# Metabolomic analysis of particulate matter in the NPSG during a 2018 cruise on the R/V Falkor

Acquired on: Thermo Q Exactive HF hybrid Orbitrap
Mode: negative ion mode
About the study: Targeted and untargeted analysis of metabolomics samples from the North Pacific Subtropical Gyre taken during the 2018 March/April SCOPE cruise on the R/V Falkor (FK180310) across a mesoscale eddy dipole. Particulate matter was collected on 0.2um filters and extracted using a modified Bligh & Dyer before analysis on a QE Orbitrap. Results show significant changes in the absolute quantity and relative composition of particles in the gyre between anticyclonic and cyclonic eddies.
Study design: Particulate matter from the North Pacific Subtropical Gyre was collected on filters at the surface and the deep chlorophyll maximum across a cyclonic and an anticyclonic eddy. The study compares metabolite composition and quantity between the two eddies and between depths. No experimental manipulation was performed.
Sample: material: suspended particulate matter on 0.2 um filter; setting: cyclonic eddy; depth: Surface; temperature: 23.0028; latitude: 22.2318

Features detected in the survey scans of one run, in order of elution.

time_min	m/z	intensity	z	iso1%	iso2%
5.51	96.056	1.7e5	-	-	-
5.51	93.008	1.6e5	-	-	-
5.51	144.056	1.6e5	-	-	-
5.51	257.140	1.6e5	-	-	-
5.51	149.046	1.5e5	-	-	-
5.51	146.071	1.5e5	-	-	-
5.51	134.071	1.2e5	-	-	-
5.53	60.869	5.4e5	-	-	-
5.53	163.062	2.6e5	-	-	-
5.53	125.035	1.4e5	-	-	-
5.53	172.062	1.2e5	-	-	-
5.53	200.094	1.1e5	-	-	-
5.53	347.886	8.2e4	-	-	-
5.54	347.171	2.5e5	-	-	-
5.54	199.097	1.4e5	-	-	-
5.56	133.051	2.9e5	-	-	-
5.56	231.124	1.1e5	-	-	-
5.56	151.039	1.0e5	-	-	-
5.56	164.082	8.7e4	-	-	-
5.56	167.071	7.8e4	-	-	-
5.56	138.019	6.8e4	-	-	-
5.57	259.119	6.8e5	-	-	-
5.57	275.150	2.2e5	-	-	-
5.57	278.133	1.7e5	-	-	-
5.57	123.044	9.2e4	-	-	-
5.57	190.073	8.3e4	-	-	-
5.59	61.027	2.5e5	-	-	-
5.59	391.198	1.9e5	-	-	-
5.59	331.177	1.8e5	-	-	-
5.59	245.139	1.5e5	-	-	-
5.59	373.187	1.4e5	-	-	-
5.60	315.145	2.1e5	-	-	-
5.62	60.979	1.6e5	-	-	-
5.62	183.066	1.1e5	-	-	-
5.62	287.150	8.4e4	-	-	-
5.63	161.081	5.8e5	-	-	-
5.63	243.087	1.5e5	-	-	-
5.63	345.156	1.2e5	-	-	-
5.63	319.140	1.1e5	-	-	-
5.65	336.328	1.5e5	-	-	-
5.65	331.140	1.4e5	-	-	-
5.65	293.125	1.2e5	-	-	-
5.65	205.159	1.1e5	-	-	-
5.65	612.796	8.6e4	-	-	-
5.65	243.160	7.6e4	-	-	-
5.65	96.959	7.0e4	-	-	-
5.66	198.078	1.3e5	-	-	-
5.66	261.135	1.2e5	-	-	-
5.66	449.240	9.6e4	-	-	-
5.66	216.089	9.3e4	-	-	-
5.68	60.957	1.9e5	-	-	-
5.68	131.083	1.8e5	-	-	-
5.68	277.166	1.3e5	-	-	-
5.69	60.869	4.2e5	-	-	-
5.69	305.124	1.9e5	-	-	-
5.69	255.124	1.0e5	-	-	-
5.69	137.035	8.6e4	-	-	-
5.71	61.027	2.9e5	-	-	-
5.72	116.071	3.1e5	-	-	-
5.72	291.145	2.9e5	-	-	-
5.72	111.019	1.2e5	-	-	-
5.72	239.140	1.0e5	-	-	-
5.72	249.098	9.3e4	-	-	-
5.72	124.001	9.2e4	-	-	-
5.72	69.008	8.8e4	-	-	-
5.72	225.113	7.7e4	-	-	-
5.72	365.182	7.3e4	-	-	-
5.74	61.017	5.4e5	-	-	-
5.74	65.013	4.1e5	-	-	-
5.74	61.002	3.9e5	-	-	-
5.74	108.019	1.1e5	-	-	-
5.74	191.056	9.8e4	-	-	-
5.74	393.213	9.4e4	-	-	-
5.75	317.161	3.5e5	-	-	-
5.75	68.013	3.2e5	-	-	-
5.75	66.009	2.0e5	-	-	-
5.75	375.203	2.0e5	-	-	-
5.75	301.166	1.5e5	-	-	-
5.75	90.009	1.1e5	-	-	-
5.75	96.008	9.0e4	-	-	-
5.77	333.156	3.5e5	-	-	-
5.77	178.071	3.2e5	-	-	-
5.77	335.172	2.7e5	-	-	-
5.78	172.062	1.5e5	-	-	-
5.78	96.056	1.1e5	-	-	-
5.78	134.071	9.4e4	-	-	-
5.78	135.055	8.3e4	-	-	-
5.78	119.060	7.5e4	-	-	-
5.78	160.051	7.4e4	-	-	-
5.80	128.034	6.6e5	-	-	-
5.80	114.935	5.1e5	-	-	-
5.80	87.008	5.0e5	-	-	-
5.80	183.066	9.3e4	-	-	-
5.83	61.002	4.4e5	-	-	-
5.83	103.039	1.5e5	-	-	-
5.83	185.118	1.1e5	-	-	-
5.83	108.056	9.5e4	-	-	-
5.83	139.075	8.2e4	-	-	-
5.86	60.869	5.9e5	-	-	-
5.88	61.998	1.7e5	-	-	-
